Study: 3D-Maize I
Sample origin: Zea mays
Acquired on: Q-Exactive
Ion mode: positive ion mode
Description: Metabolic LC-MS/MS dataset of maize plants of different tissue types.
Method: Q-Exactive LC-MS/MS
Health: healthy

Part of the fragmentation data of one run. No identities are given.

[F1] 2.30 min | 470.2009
S (over 33%): [172.0968; 239.0889; 254.0994]
M (8 to 33%): [87.0448; 101.0611; 158.0834; 186.1125; 194.0810]
W (up to 8%): [173.1011; 240.0914; 255.1055; 317.1250; 402.1225]

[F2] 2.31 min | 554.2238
S (over 33%): [233.0808]
M (8 to 33%): [85.0298; 174.0697; 189.0910; 215.0703; 234.0880; 251.0914]
W (up to 8%): [187.0781]

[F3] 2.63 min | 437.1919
S (over 33%): [345.1447; 437.1909]
M (8 to 33%): [149.0236; 301.1545; 328.1212; 329.1561; 346.1541; 363.1560; 401.1692; 419.1896]
W (up to 8%): [77.0290; 84.0816; 84.9215; 271.1473; 284.1331; 327.1390; 347.2005; 364.1608; 371.1667; 389.1768; 402.1781; 420.1879]

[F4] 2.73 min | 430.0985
S (over 33%): [194.0449]
M (8 to 33%): [87.0453; 166.0502; 195.0509]
W (up to 8%): [109.0293; 110.0616; 127.0403; 202.1107; 224.0575]

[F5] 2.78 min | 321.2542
S (over 33%): [84.0814; 321.2535]
M (8 to 33%): [217.1103; 264.1996; 278.2160]
W (up to 8%): [77.1027; 87.0453; 91.9269; 111.0454; 123.1185; 143.0956; 155.0717; 173.0833; 190.1265; 202.1091; 276.2036; 304.1572; 305.1611]

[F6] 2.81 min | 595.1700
S (over 33%): [299.0549; 395.0773; 413.0870; 431.0981]
M (8 to 33%): [85.0300; 189.0927; 287.0601; 300.0609; 311.0592; 329.0707; 339.0919; 353.0688; 367.0817; 369.0631; 385.0974; 396.0857; 414.0900; 432.1086; 449.1175]
W (up to 8%): [112.0471; 127.0404; 129.0555; 166.0508; 207.1043; 288.0640; 293.3677; 294.2782; 323.0601; 325.0759; 326.1946; 339.0551; 349.0785; 351.0523; 368.0893; 385.6863; 433.1136]

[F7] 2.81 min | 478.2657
S (over 33%): [272.0966; 300.0871]
M (8 to 33%): [227.1311; 283.1588]
W (up to 8%): [80.0213; 87.0454; 155.0714; 163.1136; 193.9229; 317.0695; 318.1026; 433.2117; 439.4516]

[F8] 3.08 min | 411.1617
S (over 33%): [411.1621]
W (up to 8%): [89.8606; 121.9872; 219.0522]

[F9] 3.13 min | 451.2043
S (over 33%): [155.0703; 377.1707; 433.2050; 451.2070]
M (8 to 33%): [173.0824; 271.1936; 301.1576; 333.1864; 345.1479; 361.1791; 378.1801; 434.2172]
W (up to 8%): [81.0710; 84.0820; 95.0869; 97.0662; 99.0451; 146.8318; 217.1074; 228.2394; 316.1560; 334.1896; 371.1669; 401.1772; 419.1844]

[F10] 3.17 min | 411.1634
S (over 33%): [411.1616]
W (up to 8%): [84.0821; 86.8817; 108.8695; 110.0621; 121.1124; 123.1183; 150.8306; 172.0368; 202.1088; 393.1571; 400.9287]

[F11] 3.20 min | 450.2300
S (over 33%): [155.0703; 433.2063]
M (8 to 33%): [173.0834; 217.1090; 434.2178]
W (up to 8%): [81.0712; 84.0817; 87.0452; 111.0457; 121.1023; 146.9058; 301.9022; 358.1646]

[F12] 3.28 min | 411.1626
S (over 33%): [411.1613]
M (8 to 33%): [393.1585]
W (up to 8%): [117.0927; 185.7848; 301.1454; 394.1641]
